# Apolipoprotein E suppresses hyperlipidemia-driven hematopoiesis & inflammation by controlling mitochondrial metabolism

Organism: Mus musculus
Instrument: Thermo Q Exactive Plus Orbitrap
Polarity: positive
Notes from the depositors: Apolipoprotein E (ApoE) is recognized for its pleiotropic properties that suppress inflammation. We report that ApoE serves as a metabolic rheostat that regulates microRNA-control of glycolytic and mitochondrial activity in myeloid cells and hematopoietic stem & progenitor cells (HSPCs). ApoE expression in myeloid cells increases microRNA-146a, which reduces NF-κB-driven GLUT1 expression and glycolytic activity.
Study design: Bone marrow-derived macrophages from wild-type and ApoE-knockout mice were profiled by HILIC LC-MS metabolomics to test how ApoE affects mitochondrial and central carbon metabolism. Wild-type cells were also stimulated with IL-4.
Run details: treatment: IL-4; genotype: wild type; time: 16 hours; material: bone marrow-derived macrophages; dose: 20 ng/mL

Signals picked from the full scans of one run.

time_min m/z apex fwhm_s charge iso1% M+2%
12.80 253.9703 7.9e5 13 - - -
12.80 389.0592 5.3e5 12 - - -
12.80 279.6861 3.0e5 20 2 34 -
12.80 778.0956 2.6e5 8 - - -
12.80 338.0096 2.4e5 13 - - -
12.80 112.0996 2.1e5 10 - - -
12.80 129.1073 1.9e5 7 - - -
12.80 114.0703 1.8e5 23 - - -
12.80 489.0242 1.7e5 10 - - -
12.80 449.0320 1.5e5 8 - - -
12.80 483.0167 1.5e5 8 - - -
12.80 291.0173 1.4e5 17 - - -
12.80 600.0945 1.3e5 8 - - -
12.80 271.9807 1.0e5 12 - - -
12.83 295.1497 6.2e5 25 - - -
12.83 151.0841 3.9e5 12 - - -
12.83 193.9980 3.6e5 15 - - -
12.83 64.0170 3.0e5 10 - - -
12.83 277.9888 2.8e5 12 - - -
12.83 375.0979 2.6e5 8 - - -
12.83 296.1161 2.4e5 12 - - -
12.83 154.0587 2.3e5 15 - - -
12.83 430.1612 2.2e5 10 - - -
12.83 130.0994 2.0e5 12 - - -
12.83 246.1812 2.0e5 20 - - -
12.83 411.0411 1.7e5 10 - - -
12.83 192.1106 1.6e5 13 - - -
12.83 402.0977 1.6e5 10 - - -
12.83 800.0768 1.5e5 10 - - -
12.83 334.1369 1.4e5 12 - - -
12.83 446.1351 1.2e5 8 - - -
12.83 293.9628 1.1e5 8 - - -
12.83 259.9783 1.1e5 10 - - -
12.83 242.1609 1.1e5 7 - - -
12.83 353.9835 1.0e5 13 - - -
12.83 359.9915 9.2e4 7 - - -
12.83 105.0459 8.5e4 59 - - -
12.83 280.0917 8.2e4 10 - - -
12.83 262.1397 7.6e4 10 - - -
12.86 157.1699 9.5e5 44 1 10 -
